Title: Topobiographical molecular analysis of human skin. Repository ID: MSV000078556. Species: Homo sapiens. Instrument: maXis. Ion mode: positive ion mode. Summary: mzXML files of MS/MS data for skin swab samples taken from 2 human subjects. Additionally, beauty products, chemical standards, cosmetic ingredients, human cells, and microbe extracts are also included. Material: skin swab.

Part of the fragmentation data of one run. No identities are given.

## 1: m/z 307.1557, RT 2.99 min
#m/z  Rel. Int.
113.022  58
117.054  47
122.001  49
123.043  93
123.082  49
179.011  44
180.068  54
181.118  51
183.063  47
184.038  63
202.018  68
205.121  51
209.093  51
218.047  51
227.084  47
229.065  49
234.054  44
234.153  44
247.071  44
250.090  47
252.050  47
265.097  44
273.092  56
273.145  42
289.029  51
294.108  47
305.137  82
307.151  999

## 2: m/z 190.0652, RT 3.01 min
#m/z  Rel. Int.
93.077  101
97.101  311
98.104  130
99.077  62
101.064  68
107.088  104
110.105  62
117.071  78
121.101  58
125.096  999
126.099  136
129.046  65
132.056  62
133.097  45
135.080  146
139.980  62
143.106  204
144.108  62
145.100  65
147.044  68
153.091  140
171.101  373
172.062  65
172.106  65
173.118  120
175.039  58
185.054  81

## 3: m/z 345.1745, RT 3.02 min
#m/z  Rel. Int.
105.033  83
106.041  71
107.050  68
121.062  60
122.038  134
123.086  102
127.077  63
131.048  65
131.086  94
133.064  74
137.060  307
138.061  63
153.022  63
163.074  563
177.090  999
178.089  111
185.115  518
186.118  122
191.079  63
195.099  114
197.103  65
221.118  185
228.154  80
242.103  68
269.193  63
309.214  65
327.103  63
343.172  239

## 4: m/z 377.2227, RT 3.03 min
#m/z  Rel. Int.
97.102  54
101.098  11
107.087  37
109.065  10
125.096  99
126.098  10
135.079  23
143.109  52
150.066  12
153.052  12
153.091  23
171.102  999
172.105  110
173.110  15
177.093  11
186.115  11
188.122  12
189.113  834
190.115  75
207.100  15
248.142  17
263.076  14
269.049  15
285.135  10
361.155  13
375.194  17

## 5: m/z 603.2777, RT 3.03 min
#m/z  Rel. Int.
147.046  27
167.072  20
171.036  37
179.037  19
191.038  29
207.108  17
209.048  268
210.051  36
210.123  18
227.059  439
228.062  60
229.067  19
230.065  18
245.070  404
246.074  46
247.072  28
261.046  19
263.080  193
264.082  27
320.129  22
365.130  19
415.164  999
416.167  216
417.167  77
419.164  20
420.098  19
433.177  32
434.184  28

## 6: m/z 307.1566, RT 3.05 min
#m/z  Rel. Int.
125.019  358
139.109  434
151.073  434
159.117  396
160.114  396
165.134  434
169.125  358
201.081  358
201.113  264
207.077  566
213.027  358
215.095  415
219.070  509
227.129  377
233.121  358
247.086  999
287.119  490
287.167  358
289.175  358
298.145  396
305.137  849

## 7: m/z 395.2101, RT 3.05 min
#m/z  Rel. Int.
147.042  237
152.101  275
155.070  237
179.043  237
181.049  262
182.104  275
183.104  312
191.109  237
203.074  275
205.096  250
217.015  262
233.088  262
235.108  262
245.129  275
275.100  312
283.081  300
289.185  237
293.086  237
299.121  287
301.067  250
308.145  250
310.038  262
321.104  250
334.727  287
358.076  275
361.100  262
375.656  287
393.188  999

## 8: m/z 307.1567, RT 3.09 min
#m/z  Rel. Int.
155.115  488
178.099  465
184.065  441
188.035  511
205.982  465
212.107  627
213.081  558
219.096  465
229.153  348
230.077  511
247.083  651
249.139  465
252.157  511
254.876  534
260.111  581
269.046  465
273.180  372
288.158  697
289.136  372
290.180  465
291.159  441
305.132  999

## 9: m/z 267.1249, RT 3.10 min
#m/z  Rel. Int.
91.057  73
93.072  58
95.085  63
108.093  63
115.057  60
125.061  55
135.077  55
135.112  58
139.079  58
141.088  55
150.100  55
155.107  58
163.111  81
167.110  55
181.083  79
191.107  322
209.118  278
210.126  73
211.047  60
223.136  60
231.135  81
232.075  60
232.139  60
235.107  60
245.048  58
249.146  346
250.150  89
265.141  999

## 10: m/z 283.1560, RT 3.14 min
#m/z  Rel. Int.
103.071  38
109.057  47
111.086  43
124.010  36
125.099  36
139.081  42
151.044  36
154.867  42
161.066  36
163.109  36
165.072  38
181.065  66
191.108  40
207.137  73
218.014  36
219.105  38
219.193  42
223.206  42
223.744  38
246.113  40
249.151  42
250.182  47
253.086  155
257.250  38
266.175  40
269.134  49
275.018  59
283.152  999

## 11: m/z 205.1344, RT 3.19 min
#m/z  Rel. Int.
113.098  49
124.993  49
125.095  42
135.081  40
137.134  53
144.003  47
161.091  49
162.982  45
163.030  49
164.004  53
165.132  42
172.070  53
176.083  49
178.119  374
179.124  113
180.020  51
181.951  51
186.957  33
189.097  45
196.130  65
197.134  47
203.161  45
205.131  999

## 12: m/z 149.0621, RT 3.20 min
#m/z  Rel. Int.
105.033  354
105.070  28
106.038  73
119.050  30
124.063  25
133.056  37
146.055  25
149.060  999

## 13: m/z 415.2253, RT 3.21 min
#m/z  Rel. Int.
91.053  57
107.083  62
117.072  65
123.045  70
125.059  51
127.055  65
143.067  59
145.066  51
149.064  54
153.096  67
167.070  67
177.111  51
178.094  57
181.051  92
223.137  65
233.080  999
237.078  78
275.334  57
295.068  65
301.153  62
311.101  54
371.100  78
375.752  67
387.144  118
388.100  65
395.281  54
399.156  54
415.227  89

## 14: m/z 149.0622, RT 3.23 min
#m/z  Rel. Int.
95.087  28
105.033  357
106.032  28
107.089  29
130.010  35
137.074  29
141.060  36
147.081  26
147.115  26
149.060  999

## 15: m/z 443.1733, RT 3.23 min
#m/z  Rel. Int.
88.982  62
103.062  62
125.055  65
144.008  68
153.074  68
178.081  71
231.071  62
231.969  75
233.078  999
234.081  165
251.123  62
255.137  68
265.144  68
267.132  62
281.138  65
327.103  152
365.252  75
371.225  68
381.171  78
405.249  42
412.161  65
422.245  62
441.215  58
441.246  52

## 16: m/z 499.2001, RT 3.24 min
#m/z  Rel. Int.
111.046  77
123.045  128
124.045  41
125.062  100
151.040  999
152.045  213
153.053  222
154.060  62
155.065  45
169.049  241
170.055  70
181.048  43
181.110  51
185.081  275
186.089  68
187.088  47
211.062  71
240.078  43
253.066  43
275.089  83
277.075  41
295.080  186
313.093  196
314.098  79
316.115  43
444.279  43
461.998  49
499.196  623

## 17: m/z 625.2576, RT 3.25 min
#m/z  Rel. Int.
108.021  61
111.043  57
120.096  59
125.057  50
181.049  999
182.052  174
189.060  50
199.059  113
208.105  50
216.868  50
217.120  89
235.086  54
247.131  159
251.132  59
265.143  192
283.148  67
295.091  52
302.144  50
310.176  54
315.186  52
320.926  50
322.956  50
325.200  87
343.101  189
344.105  63
368.221  52
447.726  52
457.101  59

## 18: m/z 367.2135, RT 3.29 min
#m/z  Rel. Int.
111.038  152
156.007  145
161.094  131
165.067  145
175.080  152
181.078  158
185.116  145
195.099  172
207.116  172
223.105  138
223.128  352
225.042  124
226.087  152
238.120  172
242.078  158
249.063  152
251.125  930
252.132  158
291.155  310
293.139  400
307.085  172
309.164  448
316.125  131
331.128  152
333.205  138
363.438  186
365.137  999
365.194  572

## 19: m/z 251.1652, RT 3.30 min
#m/z  Rel. Int.
105.072  64
119.893  61
133.097  70
135.072  55
146.033  78
150.065  55
159.082  58
161.026  70
175.105  64
193.110  67
195.137  61
205.166  67
209.066  73
215.147  75
220.992  81
237.130  58
242.094  58
247.084  58
249.048  73
249.112  113
249.149  41
251.162  999

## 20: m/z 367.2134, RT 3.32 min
#m/z  Rel. Int.
120.081  145
149.023  133
165.126  145
180.080  145
191.068  164
197.000  139
207.101  209
215.138  139
222.063  133
234.130  133
238.074  164
243.096  152
251.127  999
252.132  234
265.189  152
267.159  139
271.170  133
278.102  171
291.158  297
293.137  145
299.097  202
309.175  411
319.109  133
322.049  152
324.064  139
327.171  133
365.137  992
365.193  645

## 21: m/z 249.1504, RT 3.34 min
#m/z  Rel. Int.
109.088  454
111.012  454
113.094  431
115.964  885
131.048  795
136.094  613
147.082  477
155.031  477
159.117  431
160.053  999
161.059  477
170.096  454
173.136  500
176.086  545
179.112  522
180.092  477
184.997  454
189.088  658
190.088  635
191.107  522
201.085  477
201.112  545
210.045  500
215.077  477
219.008  477
220.107  590
224.084  500
229.104  500

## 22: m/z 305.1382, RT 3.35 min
#m/z  Rel. Int.
105.069  69
109.102  69
113.060  76
137.060  72
138.060  69
149.105  89
151.040  82
151.076  65
162.103  79
166.080  65
173.046  58
177.003  65
178.979  82
191.057  103
207.068  76
209.070  93
214.075  65
216.078  69
231.130  58
233.158  82
247.097  89
263.092  65
265.088  65
271.187  69
287.096  69
288.094  69
303.116  144
305.135  999

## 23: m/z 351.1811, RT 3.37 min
#m/z  Rel. Int.
97.970  156
105.029  156
123.040  156
132.973  149
137.069  156
151.097  163
162.092  220
173.052  142
175.037  142
191.068  142
209.072  163
210.123  198
215.080  163
219.099  142
235.095  552
249.109  156
256.081  149
277.101  163
289.134  375
293.137  503
294.139  220
307.145  546
311.112  149
317.102  156
327.096  156
349.162  269
349.201  220
351.179  999

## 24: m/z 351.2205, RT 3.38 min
#m/z  Rel. Int.
109.013  180
109.063  158
116.061  188
121.068  165
149.098  150
151.110  158
155.038  150
159.084  165
175.116  158
203.133  173
205.167  165
226.126  165
235.097  999
263.073  188
277.128  158
277.171  173
282.149  210
288.050  195
289.148  180
293.136  586
295.050  165
307.141  300
308.145  203
313.117  158
323.142  158
331.211  218
332.149  173
349.194  496

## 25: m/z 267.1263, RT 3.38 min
#m/z  Rel. Int.
91.055  381
93.033  349
99.043  381
101.062  412
109.102  381
121.065  460
135.047  333
143.079  333
151.041  364
151.074  586
152.081  507
163.111  396
165.060  523
165.092  523
166.063  682
166.101  349
173.091  381
175.001  428
175.081  381
179.106  333
189.092  396
193.085  349
195.097  602
208.071  539
219.099  364
227.131  396
235.098  349
265.141  999

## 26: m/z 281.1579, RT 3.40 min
#m/z  Rel. Int.
105.071  62
107.049  281
108.013  39
133.064  132
139.074  39
141.093  37
147.081  84
161.098  71
163.114  88
165.060  37
166.106  37
185.008  55
187.113  106
203.109  67
209.116  201
223.095  999
224.097  81
227.128  97
229.086  76
237.075  41
241.105  50
243.138  58
262.142  132
263.148  62
265.118  52
279.118  65
279.157  75
281.154  197

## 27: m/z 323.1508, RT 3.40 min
#m/z  Rel. Int.
94.037  60
101.062  52
127.113  63
155.105  54
161.127  54
165.090  112
187.150  54
192.103  52
207.099  52
226.108  60
241.043  52
259.176  57
271.174  52
272.085  57
277.049  57
282.162  52
285.279  163
289.176  82
293.076  76
296.089  60
303.074  79
304.152  60
305.182  52
307.198  65
315.098  68
321.168  226
321.240  60
323.147  999

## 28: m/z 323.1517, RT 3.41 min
#m/z  Rel. Int.
105.068  375
110.066  375
117.095  446
121.000  392
133.063  446
145.102  375
157.109  375
161.117  357
165.093  410
181.053  428
185.010  392
197.025  410
215.094  392
229.085  428
231.089  392
233.115  392
238.065  375
238.138  375
247.106  392
250.150  553
254.125  375
265.248  392
270.084  517
285.068  410
286.163  375
291.163  428
305.172  392
321.169  999

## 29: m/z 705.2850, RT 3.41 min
#m/z  Rel. Int.
137.063  61
139.074  63
140.046  55
147.039  63
151.075  111
153.055  100
181.049  999
182.059  113
183.052  55
189.084  66
192.097  63
199.060  179
200.066  74
207.059  100
231.031  69
261.017  71
323.092  63
327.121  58
327.153  129
328.157  55
343.103  488
344.102  90
345.168  95
407.202  63
462.289  69
503.152  63
558.466  61
625.100  61

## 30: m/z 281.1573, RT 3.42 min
#m/z  Rel. Int.
107.050  52
121.063  57
131.084  55
133.063  57
135.112  57
142.074  60
145.102  63
147.082  52
151.149  55
155.110  63
166.056  60
166.160  57
175.108  55
187.116  85
203.045  63
219.128  60
223.094  999
224.097  194
225.108  60
245.054  55
245.238  57
247.170  57
261.241  60
262.143  88
265.135  63
279.123  66
279.154  60
281.158  101

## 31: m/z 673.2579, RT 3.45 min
#m/z  Rel. Int.
105.035  43
120.092  43
137.059  121
138.036  50
141.054  68
151.039  999
152.043  135
169.051  145
181.049  351
182.054  76
183.052  84
199.062  87
207.068  43
295.081  82
313.092  561
314.096  61
327.156  77
331.153  117
335.183  43
343.102  77
343.161  43
345.175  52
364.219  44
369.164  44
421.170  47
441.288  46
655.230  49
671.369  47

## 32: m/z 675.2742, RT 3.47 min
#m/z  Rel. Int.
123.045  52
125.063  74
137.061  81
151.039  999
152.043  163
153.048  52
169.050  309
181.049  229
182.055  61
211.059  76
221.117  54
242.147  49
247.147  51
283.098  49
295.132  47
296.118  49
313.091  565
314.098  146
315.093  54
325.166  76
327.156  186
337.102  54
337.201  54
363.162  54
365.137  81
418.173  49
459.229  47
474.457  58

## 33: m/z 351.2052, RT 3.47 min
#m/z  Rel. Int.
127.038  478
135.124  182
139.040  478
154.125  895
155.034  565
156.046  174
170.057  739
171.064  999
175.040  217
178.065  174
181.134  973
189.092  208
221.082  304
223.131  191
225.115  652
226.123  182
233.986  182
253.118  182
256.135  182
262.065  174
279.120  208
282.065  200
287.120  200
307.141  165
309.288  174
313.195  174
340.202  200
349.197  591

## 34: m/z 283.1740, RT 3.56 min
#m/z  Rel. Int.
95.048  61
99.081  48
107.049  999
108.053  76
125.024  53
127.073  50
128.065  44
133.064  95
135.119  44
147.079  97
152.062  63
157.062  44
182.053  53
183.104  78
188.112  46
189.127  297
190.130  86
199.062  46
211.077  105
223.097  55
224.088  55
230.081  53
235.160  69
247.244  44
265.159  46
266.159  44
281.130  65
281.154  101

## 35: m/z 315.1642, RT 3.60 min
#m/z  Rel. Int.
103.050  76
105.035  231
105.071  327
106.044  69
107.049  999
108.055  114
129.059  76
133.064  927
134.068  176
137.130  79
139.074  83
149.058  475
159.069  90
163.152  76
169.053  72
177.089  103
181.109  83
189.125  76
191.106  203
201.165  72
209.116  90
226.093  79
237.084  76
272.055  79
277.130  90
278.119  79
297.157  72
299.251  103

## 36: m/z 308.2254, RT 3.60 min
#m/z  Rel. Int.
91.053  89
94.066  115
106.065  85
119.087  106
120.079  89
123.066  170
129.068  149
136.076  170
137.137  89
146.093  98
149.095  94
152.096  81
165.090  170
180.137  85
192.143  115
197.128  81
207.102  94
209.095  98
227.932  94
240.090  81
249.107  145
250.956  102
253.135  111
253.168  89
265.079  85
272.905  89
293.205  89
308.223  999

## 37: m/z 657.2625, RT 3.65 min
#m/z  Rel. Int.
107.049  81
107.087  37
125.062  52
129.071  40
133.065  80
153.055  73
155.069  45
170.081  37
181.050  999
182.052  107
182.118  43
189.092  48
199.062  78
223.078  48
283.081  63
297.139  47
321.144  56
322.146  55
325.094  67
339.162  49
343.104  306
344.104  67
351.174  47
363.149  74
405.175  44
406.185  41
474.790  37
654.347  38

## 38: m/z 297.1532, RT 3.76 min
#m/z  Rel. Int.
91.053  86
95.088  80
99.078  95
165.070  152
192.108  80
195.075  100
197.056  100
199.076  138
203.081  98
209.117  141
211.080  95
213.087  100
223.076  218
225.094  106
237.089  359
239.242  115
251.151  83
257.248  379
258.255  172
261.125  144
263.163  95
267.142  83
275.256  98
279.138  617
280.151  109
295.157  80
295.188  86
297.150  999

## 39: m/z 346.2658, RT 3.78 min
#m/z  Rel. Int.
105.035  80
125.062  91
125.088  84
137.058  87
141.086  87
155.102  119
163.071  129
164.083  108
169.120  126
171.078  77
171.103  91
193.156  171
211.167  304
212.168  178
225.099  87
234.157  80
275.202  283
291.064  87
291.149  108
291.190  94
293.210  349
294.219  147
309.158  84
311.183  112
311.221  999
312.231  133
321.101  91
324.043  91

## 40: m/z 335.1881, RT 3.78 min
#m/z  Rel. Int.
105.031  46
111.080  44
123.077  50
137.056  78
149.061  65
150.063  48
160.111  52
167.076  46
235.098  52
236.106  65
246.151  46
276.186  41
304.079  52
319.150  33
333.124  44
333.172  37
333.213  65
335.185  999

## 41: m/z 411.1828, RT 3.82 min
#m/z  Rel. Int.
103.056  19
137.090  19
139.076  33
147.049  19
183.025  27
197.111  22
207.139  20
209.119  19
217.083  999
218.085  124
219.088  20
222.034  20
223.080  47
235.093  68
239.129  22
269.039  20
287.057  30
305.058  38
311.116  35
314.121  22
342.232  20
349.185  23
359.089  23
373.103  19
388.276  19
393.263  21
409.215  23
409.258  27

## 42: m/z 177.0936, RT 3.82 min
#m/z  Rel. Int.
105.033  999
107.072  75
113.050  69
115.054  65
119.086  115
120.087  65
123.043  131
127.010  69
128.951  69
129.022  124
130.071  62
133.016  69
133.105  115
138.928  65
141.088  75
147.034  216
160.992  79
161.097  72
165.046  102
166.045  62
170.044  62
175.076  52
175.149  95
177.092  239

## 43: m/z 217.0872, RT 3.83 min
#m/z  Rel. Int.
91.055  441
105.036  465
107.086  441
125.062  465
135.117  999
140.079  488
153.128  418
159.112  488
163.127  441
165.094  465
171.135  511
176.096  627
177.087  836
181.041  766
199.131  859
200.073  557
200.135  441
201.112  418
205.076  465
207.085  511
208.082  534
215.022  395

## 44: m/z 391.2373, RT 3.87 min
#m/z  Rel. Int.
97.069  95
107.085  106
149.061  84
163.132  95
175.092  113
179.072  95
183.157  91
188.073  135
195.111  113
199.025  84
203.129  200
213.114  226
214.114  95
217.146  346
227.126  135
231.124  288
245.134  368
249.145  91
262.117  113
306.187  106
333.163  91
355.211  365
356.211  244
373.223  999
374.226  460
375.224  139
389.193  179
389.232  91

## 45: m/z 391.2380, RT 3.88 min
#m/z  Rel. Int.
125.095  81
129.093  150
155.105  92
171.096  104
180.092  81
189.113  150
191.093  77
195.138  85
207.097  161
213.108  81
214.122  77
223.102  77
227.129  100
229.132  81
231.126  254
235.086  85
245.140  546
246.151  81
249.136  100
273.151  81
285.166  111
305.161  96
355.215  319
373.096  92
373.222  999
374.225  353
389.152  85
389.196  100

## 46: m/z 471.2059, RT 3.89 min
#m/z  Rel. Int.
91.055  62
102.047  45
114.101  56
128.060  72
131.050  62
133.061  54
142.122  50
147.045  80
162.067  95
167.099  52
179.085  45
191.065  45
198.067  52
207.080  80
211.110  47
223.074  45
233.116  62
234.084  68
245.138  45
261.109  101
277.128  62
279.128  50
309.149  999
310.085  60
310.150  380
321.086  50
328.132  47
328.183  47

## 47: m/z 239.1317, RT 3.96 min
#m/z  Rel. Int.
96.910  11
105.034  519
106.038  45
107.037  11
123.043  12
130.044  11
135.045  11
162.841  14
163.076  999
163.116  11
164.079  103
165.083  31
177.124  11
211.182  12
215.039  14
219.150  20
220.145  12
221.119  16
230.119  11
237.107  30

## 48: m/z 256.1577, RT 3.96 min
#m/z  Rel. Int.
105.033  205
106.035  28
111.080  21
123.049  22
133.019  22
157.174  21
163.075  999
163.139  27
164.079  122
165.085  18
178.089  20
187.175  19
189.116  19
191.170  24
198.020  18
198.084  22
236.090  21
237.152  14
239.126  38
240.127  27

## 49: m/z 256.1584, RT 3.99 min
#m/z  Rel. Int.
91.053  26
105.034  233
106.037  61
109.102  26
117.089  27
123.044  30
133.100  26
149.061  25
163.075  999
163.134  30
164.079  199
165.083  29
167.115  26
169.086  34
177.095  33
179.005  26
179.082  48
195.151  29
215.013  27
215.153  33
217.085  27
220.210  31
223.170  34
237.145  34
239.130  46
241.111  27
242.119  41
254.169  30

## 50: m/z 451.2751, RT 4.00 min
#m/z  Rel. Int.
121.102  313
136.054  298
151.073  403
155.067  313
171.099  358
179.085  373
189.119  298
197.058  313
215.159  373
227.131  447
231.144  328
243.159  403
245.136  910
261.115  492
261.177  343
291.699  373
335.185  999
358.204  328
363.210  358
377.187  343
391.212  343
393.234  343
403.281  343
414.263  313
431.245  745
433.265  343
449.245  805
449.693  373

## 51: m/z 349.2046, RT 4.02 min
#m/z  Rel. Int.
96.092  422
135.077  466
145.099  510
183.103  621
192.061  444
195.104  533
205.121  510
211.133  444
233.158  466
237.029  422
243.060  466
247.137  444
287.119  488
311.227  999
315.158  488
319.134  444
331.121  444
332.189  444
347.180  599
